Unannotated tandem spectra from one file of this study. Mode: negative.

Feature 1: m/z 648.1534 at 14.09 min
61.989 : 53
141.015 : 13
143.991 : 39
144.038 : 13
158.009 : 26
185.994 : 13
246.029 : 26
306.042 : 26
468.090 : 39
468.105 : 100

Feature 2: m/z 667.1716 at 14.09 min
141.011 : 20
143.994 : 20
163.021 : 40
383.103 : 40
385.042 : 20
405.074 : 20
427.068 : 20
465.116 : 20
487.098 : 100
547.035 : 40

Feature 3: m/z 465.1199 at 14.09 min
59.010 : 11
71.011 : 8
89.023 : 59
101.022 : 6
113.019 : 11
119.032 : 45
141.016 : 8
179.051 : 14
283.044 : 11
383.111 : 100

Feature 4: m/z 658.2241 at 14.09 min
93.042 : 4
101.025 : 8
154.058 : 100
161.040 : 68
179.057 : 18
263.079 : 6
281.086 : 8
341.104 : 8
383.117 : 22
425.124 : 11

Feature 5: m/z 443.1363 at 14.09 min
59.011 : 7
71.012 : 13
89.021 : 100
101.022 : 17
119.033 : 57
143.034 : 8
161.040 : 12
179.053 : 30
221.063 : 15
383.112 : 39

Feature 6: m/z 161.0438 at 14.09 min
41.006 : 67
59.011 : 100
59.014 : 100
71.013 : 33
73.031 : 67
131.038 : 29

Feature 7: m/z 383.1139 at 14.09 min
59.011 : 43
71.013 : 20
85.027 : 6
89.021 : 100
101.022 : 26
113.024 : 14
119.030 : 45
149.046 : 5
179.053 : 6
221.065 : 5

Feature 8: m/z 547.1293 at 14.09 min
59.012 : 4
101.023 : 9
119.032 : 9
155.035 : 9
179.057 : 9
283.022 : 9
283.036 : 17
383.111 : 100
405.098 : 21
409.107 : 9

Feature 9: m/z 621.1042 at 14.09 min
116.923 : 100
375.948 : 2
441.051 : 3
542.937 : 2
584.781 : 3

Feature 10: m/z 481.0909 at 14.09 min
98.905 : 29
119.035 : 67
136.966 : 33
161.042 : 29
210.993 : 33
284.018 : 29
358.889 : 29
383.099 : 33
421.076 : 100

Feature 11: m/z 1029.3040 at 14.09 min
525.135 : 18
567.158 : 18
627.169 : 18
687.185 : 22
705.213 : 18
747.195 : 35
747.249 : 18
867.235 : 28
909.268 : 100
1029.314 : 50

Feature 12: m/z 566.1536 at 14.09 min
61.987 : 100

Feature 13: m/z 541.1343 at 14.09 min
101.019 : 17
115.037 : 11
143.029 : 22
161.042 : 100
179.049 : 22
281.090 : 11
383.112 : 93
421.070 : 22
425.124 : 11
541.131 : 17

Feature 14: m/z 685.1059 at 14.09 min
161.044 : 38
181.039 : 25
383.108 : 25
562.995 : 25
563.019 : 25
571.120 : 52
613.075 : 38
631.074 : 52
631.103 : 52
649.102 : 100

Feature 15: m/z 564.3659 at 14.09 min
61.987 : 96
89.022 : 18
97.028 : 13
101.024 : 47
161.044 : 100
162.045 : 46
179.052 : 55
180.056 : 13
282.083 : 22
384.116 : 32

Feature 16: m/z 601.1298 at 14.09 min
94.984 : 8
94.986 : 8
96.956 : 100
129.022 : 7
179.046 : 16
383.123 : 33
421.053 : 16
541.141 : 24
582.808 : 8
601.121 : 24

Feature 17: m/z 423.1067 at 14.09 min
61.983 : 49
113.022 : 43
171.056 : 43
201.090 : 43
218.247 : 100
218.832 : 100
220.933 : 49
224.871 : 49

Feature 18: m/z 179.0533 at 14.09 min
59.012 : 100
66.006 : 5
87.001 : 5

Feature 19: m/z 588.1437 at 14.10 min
85.999 : 17
158.002 : 20
179.052 : 20
186.010 : 20
204.061 : 17
276.957 : 17
306.038 : 20
429.862 : 17
468.099 : 100

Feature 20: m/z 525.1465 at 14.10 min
59.012 : 14
113.021 : 11
141.016 : 51
179.053 : 13
223.020 : 9
243.045 : 11
283.030 : 9
283.041 : 13
383.117 : 100
405.088 : 12

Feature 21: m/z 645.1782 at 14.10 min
141.012 : 10
143.032 : 6
179.055 : 6
183.026 : 6
225.038 : 8
243.044 : 8
303.067 : 11
383.111 : 27
405.090 : 14
465.113 : 100

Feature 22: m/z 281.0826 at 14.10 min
42.002 : 17
59.011 : 100
91.043 : 17
95.014 : 20
159.031 : 17
166.082 : 20
207.067 : 20

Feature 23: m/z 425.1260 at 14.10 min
59.012 : 48
71.009 : 24
73.028 : 10
89.021 : 72
101.019 : 57
113.021 : 13
119.030 : 15
161.040 : 13
179.051 : 28
221.063 : 100

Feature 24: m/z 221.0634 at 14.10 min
57.030 : 21
59.010 : 100
71.009 : 10
78.953 : 10
78.958 : 10
96.960 : 9
115.034 : 9
206.125 : 9

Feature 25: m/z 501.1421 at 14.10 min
61.983 : 49
87.005 : 43
98.999 : 49
115.037 : 43
161.044 : 100
221.061 : 49
416.863 : 43

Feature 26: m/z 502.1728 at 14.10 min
79.022 : 43
89.019 : 49
113.025 : 43
143.036 : 43
161.050 : 100
281.082 : 43
443.052 : 49

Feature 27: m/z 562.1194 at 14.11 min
61.988 : 100
161.040 : 9
502.169 : 3
562.127 : 3

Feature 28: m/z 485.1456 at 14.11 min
59.012 : 12
73.025 : 12
89.023 : 96
97.029 : 17
101.021 : 75
113.021 : 17
143.032 : 12
161.040 : 100
179.055 : 55
221.065 : 82

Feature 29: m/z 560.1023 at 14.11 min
61.988 : 100
157.050 : 6
352.946 : 6

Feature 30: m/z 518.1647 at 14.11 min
89.020 : 33
97.030 : 33
113.023 : 67
161.029 : 33
161.040 : 67
179.053 : 100
221.061 : 67
383.100 : 33
383.114 : 100
518.159 : 67

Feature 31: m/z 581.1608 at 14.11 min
61.985 : 100
143.032 : 9
161.040 : 10
362.835 : 9
383.117 : 21
464.874 : 9
518.162 : 21
544.828 : 9

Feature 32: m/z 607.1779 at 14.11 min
61.985 : 100
141.011 : 11
221.061 : 9
303.074 : 9
383.122 : 59
405.090 : 14
487.104 : 21
571.101 : 14
589.128 : 11
607.180 : 23

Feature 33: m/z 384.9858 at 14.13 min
59.009 : 19
59.014 : 76
72.994 : 8
78.957 : 29
119.029 : 10
149.089 : 8
158.920 : 100
174.978 : 19
207.140 : 8
325.906 : 8

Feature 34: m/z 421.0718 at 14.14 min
59.012 : 100
62.950 : 17
78.954 : 80
96.961 : 20
141.023 : 17
168.982 : 17
225.046 : 17
403.178 : 17

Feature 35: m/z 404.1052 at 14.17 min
59.013 : 3
61.985 : 100

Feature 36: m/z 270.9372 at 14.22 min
43.001 : 8
82.970 : 10
82.975 : 51
114.929 : 10
124.078 : 8
126.902 : 31
156.146 : 8
167.084 : 8
182.978 : 10
188.943 : 100

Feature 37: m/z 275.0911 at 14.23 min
59.011 : 23
78.957 : 38
82.028 : 7
96.965 : 15
101.025 : 7
102.054 : 38
109.069 : 7
128.036 : 100
146.040 : 55
178.978 : 15

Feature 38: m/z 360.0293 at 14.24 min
59.007 : 11
59.011 : 45
60.020 : 11
61.985 : 34
78.956 : 55
92.021 : 9
96.967 : 100
127.036 : 9
134.052 : 22
227.124 : 9

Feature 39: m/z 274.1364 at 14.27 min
43.019 : 27
59.014 : 65
78.952 : 32
78.956 : 65
86.059 : 32
86.060 : 32
96.967 : 100
128.034 : 32
145.090 : 65
145.095 : 100

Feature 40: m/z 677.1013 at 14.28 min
204.967 : 9
328.043 : 9
383.104 : 9
408.002 : 14
426.013 : 100
510.035 : 23
555.052 : 39
555.065 : 19
572.189 : 53
614.192 : 9

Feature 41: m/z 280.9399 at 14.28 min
59.013 : 100
61.988 : 13
71.012 : 7
72.990 : 43
85.027 : 10
101.022 : 7
116.951 : 13
139.014 : 10
198.951 : 13
207.073 : 26

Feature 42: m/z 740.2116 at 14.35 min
61.983 : 9
256.710 : 8
414.931 : 8
486.099 : 8
560.177 : 8
572.191 : 46
584.788 : 8
617.203 : 8
632.193 : 46
740.213 : 100

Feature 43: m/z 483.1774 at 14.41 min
56.995 : 5
59.012 : 14
71.014 : 5
83.011 : 14
99.002 : 5
101.015 : 9
116.974 : 5
142.046 : 100
382.930 : 9
483.183 : 46

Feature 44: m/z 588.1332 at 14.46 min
141.011 : 88
143.984 : 100
185.998 : 100
283.911 : 88
404.885 : 88
462.385 : 88
468.093 : 100
487.876 : 88

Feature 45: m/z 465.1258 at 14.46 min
59.009 : 7
59.012 : 14
89.020 : 21
101.029 : 7
113.025 : 14
153.008 : 7
225.034 : 7
246.057 : 7
383.114 : 100
405.094 : 36

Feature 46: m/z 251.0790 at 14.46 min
56.999 : 100
61.984 : 100
82.970 : 49
144.039 : 43
180.065 : 43
188.929 : 49
219.115 : 43
223.030 : 49

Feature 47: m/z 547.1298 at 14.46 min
61.983 : 20
89.020 : 10
113.019 : 10
165.012 : 20
217.008 : 10
243.036 : 20
243.045 : 20
383.114 : 50
405.096 : 100
427.071 : 41

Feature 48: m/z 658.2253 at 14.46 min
119.029 : 4
143.026 : 8
154.060 : 100
161.042 : 12
179.042 : 4
179.051 : 20
251.072 : 8
341.099 : 12
341.112 : 8
383.112 : 8

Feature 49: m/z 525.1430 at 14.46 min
141.013 : 100
229.008 : 7
300.975 : 17
383.117 : 17
405.079 : 8
405.099 : 43

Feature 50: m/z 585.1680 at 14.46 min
143.031 : 36
153.013 : 21
155.028 : 26
161.038 : 26
179.049 : 26
201.035 : 31
261.055 : 26
303.067 : 100
405.088 : 84
465.116 : 26

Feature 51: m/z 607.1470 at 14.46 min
125.032 : 18
141.014 : 100
205.045 : 18
325.048 : 18
349.095 : 18
383.114 : 44
409.051 : 18
427.068 : 18
451.138 : 18
511.138 : 35

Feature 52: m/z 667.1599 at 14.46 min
61.985 : 49
106.933 : 43
161.037 : 49
253.020 : 43
325.040 : 49
385.053 : 49
427.062 : 49
487.089 : 49
487.107 : 100
547.107 : 49

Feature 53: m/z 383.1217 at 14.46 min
59.014 : 100
71.009 : 62
85.027 : 31
89.020 : 78
97.024 : 15
99.007 : 31
101.021 : 47
113.022 : 47
119.033 : 47
179.059 : 31

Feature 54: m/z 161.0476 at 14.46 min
41.007 : 49
57.035 : 49
57.037 : 49
60.995 : 100
71.018 : 49
83.018 : 43
117.026 : 43

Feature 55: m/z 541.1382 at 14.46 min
71.019 : 21
119.032 : 21
161.036 : 24
165.015 : 21
179.051 : 100
221.056 : 50
273.950 : 24
325.174 : 24
383.106 : 50
421.081 : 50

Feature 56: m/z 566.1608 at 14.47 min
61.985 : 100

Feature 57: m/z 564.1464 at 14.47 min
61.987 : 23
89.022 : 20
101.025 : 17
119.033 : 8
161.042 : 38
162.046 : 8
179.051 : 100
180.057 : 18
221.063 : 16
384.112 : 8

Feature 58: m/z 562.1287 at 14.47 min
59.011 : 2
61.984 : 100
67.945 : 2
119.032 : 6
179.055 : 6
359.893 : 2
519.140 : 2

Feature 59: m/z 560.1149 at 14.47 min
61.985 : 100
71.012 : 2
135.066 : 2
341.096 : 2
380.100 : 2
445.817 : 3
542.778 : 2

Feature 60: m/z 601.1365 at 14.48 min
73.028 : 7
96.955 : 100
113.022 : 7
119.033 : 8
179.051 : 15
213.090 : 7
341.122 : 8
383.106 : 15
541.131 : 15
601.142 : 23

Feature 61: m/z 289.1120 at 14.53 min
59.010 : 17
88.038 : 26
96.967 : 74
115.004 : 17
131.081 : 100
154.941 : 8
154.944 : 8
156.073 : 26
166.942 : 8
188.937 : 17

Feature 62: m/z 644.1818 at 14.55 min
61.985 : 22
78.963 : 5
138.964 : 5
140.008 : 100
141.014 : 11
179.059 : 16
341.094 : 11
341.114 : 28
383.112 : 11
644.173 : 36

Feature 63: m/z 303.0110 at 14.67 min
61.990 : 9
72.993 : 4
78.956 : 100
140.013 : 19

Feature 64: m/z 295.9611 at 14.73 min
45.990 : 10
61.987 : 34
78.957 : 100
140.003 : 11
216.902 : 10

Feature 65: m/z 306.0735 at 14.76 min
59.012 : 100
61.985 : 65
79.947 : 32
109.059 : 27
128.029 : 32
135.051 : 27
140.010 : 32
159.068 : 27
190.059 : 27
243.999 : 27

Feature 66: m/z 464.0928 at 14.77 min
128.031 : 16
143.041 : 22
160.006 : 19
177.033 : 5
179.048 : 12
210.080 : 8
254.073 : 19
272.080 : 35
288.058 : 5
306.074 : 100

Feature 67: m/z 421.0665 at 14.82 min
58.004 : 2
59.012 : 85
61.987 : 18
78.954 : 100
96.961 : 9
241.006 : 7
261.929 : 4
281.872 : 7
342.848 : 4
421.073 : 51

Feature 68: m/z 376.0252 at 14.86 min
59.011 : 16
61.989 : 8
78.956 : 8
96.960 : 4
96.963 : 12
121.055 : 3
134.043 : 100
136.985 : 3
224.117 : 3

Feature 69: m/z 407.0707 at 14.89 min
59.013 : 53
85.028 : 19
129.015 : 100
143.042 : 39
160.005 : 21
163.008 : 47
181.059 : 14
225.046 : 59
243.064 : 20
285.925 : 11

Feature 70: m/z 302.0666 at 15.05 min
61.983 : 19
78.958 : 100
96.970 : 9
128.029 : 24
131.076 : 19
140.002 : 5
140.005 : 14
173.109 : 9
198.122 : 14
241.004 : 88

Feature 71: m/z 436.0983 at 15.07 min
45.997 : 25
61.985 : 50
85.027 : 25
129.019 : 100
143.047 : 100
160.004 : 50
210.082 : 50
272.084 : 50
306.081 : 75
329.920 : 50

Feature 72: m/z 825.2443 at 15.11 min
154.062 : 9
161.046 : 71
179.047 : 9
281.088 : 26
341.109 : 100
503.154 : 26
545.169 : 17
587.165 : 26
729.783 : 17
825.232 : 17

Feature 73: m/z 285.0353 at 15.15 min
59.011 : 100
225.185 : 29

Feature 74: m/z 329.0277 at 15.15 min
59.011 : 21
61.988 : 6
154.058 : 6
196.043 : 7
197.052 : 98
223.039 : 12
240.036 : 12
241.043 : 100
269.247 : 7
283.022 : 6

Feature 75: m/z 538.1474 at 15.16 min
475.893 : 100

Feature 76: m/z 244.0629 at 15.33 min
60.991 : 49
78.956 : 100
95.958 : 54
96.964 : 28
122.980 : 8
123.991 : 5
152.008 : 12
167.029 : 2

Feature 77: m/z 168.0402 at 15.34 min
78.956 : 100
121.938 : 4

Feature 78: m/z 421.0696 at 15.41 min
59.012 : 30
61.988 : 15
78.961 : 47
96.972 : 100
140.009 : 30
140.020 : 30
168.988 : 15
241.016 : 15
259.033 : 30
301.051 : 30

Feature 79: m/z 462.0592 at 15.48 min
78.952 : 24
78.959 : 50
96.966 : 100
116.064 : 21
221.138 : 21
266.086 : 24
302.967 : 21
323.151 : 24
326.912 : 21
444.194 : 24

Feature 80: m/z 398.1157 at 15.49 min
61.985 : 100
182.024 : 8

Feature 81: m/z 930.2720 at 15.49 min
63.987 : 21
567.131 : 24
588.134 : 24
648.185 : 24
679.151 : 24
691.144 : 24
691.156 : 24
750.197 : 50
750.235 : 100
870.203 : 50

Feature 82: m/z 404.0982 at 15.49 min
61.987 : 100

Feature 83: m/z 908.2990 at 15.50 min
341.094 : 24
341.107 : 75
503.163 : 75
566.190 : 75
608.191 : 50
665.216 : 75
686.211 : 75
728.196 : 50
728.230 : 100
848.240 : 50

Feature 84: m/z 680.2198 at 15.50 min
89.020 : 10
341.104 : 12
499.995 : 10
545.182 : 24
602.942 : 10
680.222 : 100

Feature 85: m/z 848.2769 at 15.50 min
143.031 : 24
143.034 : 24
179.055 : 50
341.104 : 100
341.127 : 24
425.121 : 24
503.163 : 75
545.146 : 24
545.169 : 75
566.176 : 50

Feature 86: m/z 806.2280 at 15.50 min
161.046 : 11
425.125 : 11
449.245 : 11
545.173 : 11
665.194 : 5
707.141 : 5
806.220 : 100

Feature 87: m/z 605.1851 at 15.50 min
89.023 : 3
119.030 : 5
143.039 : 3
161.042 : 12
179.049 : 5
221.061 : 13
263.079 : 5
365.107 : 5
383.114 : 5
545.169 : 100

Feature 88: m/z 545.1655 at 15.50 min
71.012 : 20
89.016 : 20
89.023 : 100
101.019 : 40
113.025 : 60
119.032 : 60
161.045 : 80
179.051 : 60
221.067 : 100
263.072 : 40

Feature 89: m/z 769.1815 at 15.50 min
325.040 : 9
487.095 : 17
545.166 : 17
567.145 : 9
589.145 : 9
637.109 : 9
649.164 : 100
673.178 : 35
709.093 : 17
733.164 : 26

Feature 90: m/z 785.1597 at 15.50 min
443.142 : 21
485.928 : 21
503.062 : 24
593.878 : 21
647.110 : 21
665.128 : 100
725.071 : 24

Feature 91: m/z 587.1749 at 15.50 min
83.011 : 7
101.016 : 15
141.014 : 7
161.045 : 100
179.055 : 37
221.061 : 22
263.074 : 30
281.079 : 15
383.114 : 75
425.110 : 7

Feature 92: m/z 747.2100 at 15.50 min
77.088 : 9
204.983 : 9
303.065 : 21
405.102 : 42
445.085 : 10
465.107 : 42
525.142 : 21
545.166 : 21
567.145 : 31
627.176 : 100

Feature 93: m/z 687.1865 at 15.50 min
223.007 : 8
370.019 : 8
385.072 : 20
405.077 : 10
405.094 : 39
427.068 : 8
459.809 : 8
545.173 : 39
567.142 : 100
627.162 : 10

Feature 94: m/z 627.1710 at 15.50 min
141.017 : 14
221.064 : 9
242.941 : 9
263.069 : 9
280.918 : 14
385.068 : 9
403.972 : 9
464.002 : 9
545.145 : 14
545.161 : 100

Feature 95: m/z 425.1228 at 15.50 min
59.014 : 38
61.987 : 68
73.035 : 4
78.959 : 12
109.966 : 3
168.037 : 100
299.123 : 3

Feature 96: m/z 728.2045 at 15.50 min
61.987 : 100
161.042 : 15
179.057 : 5
341.104 : 14
383.122 : 2
425.130 : 5
443.131 : 3
545.163 : 7
587.168 : 6
728.203 : 93

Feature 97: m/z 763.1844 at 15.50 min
96.959 : 6
161.042 : 8
179.042 : 2
341.096 : 6
383.120 : 4
436.120 : 4
545.166 : 10
587.189 : 4
703.203 : 4
763.191 : 100

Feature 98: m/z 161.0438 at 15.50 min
57.035 : 100
73.031 : 49
119.053 : 49

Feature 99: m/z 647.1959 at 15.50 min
131.033 : 17
161.047 : 80
207.952 : 17
263.074 : 40
281.085 : 100
307.115 : 17
341.111 : 40
383.111 : 80
408.457 : 17
569.954 : 17

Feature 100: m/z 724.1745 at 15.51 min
61.983 : 14
61.987 : 100
141.013 : 14
341.083 : 14
443.128 : 14
545.179 : 28
569.151 : 14
587.168 : 14
664.206 : 14
664.235 : 28
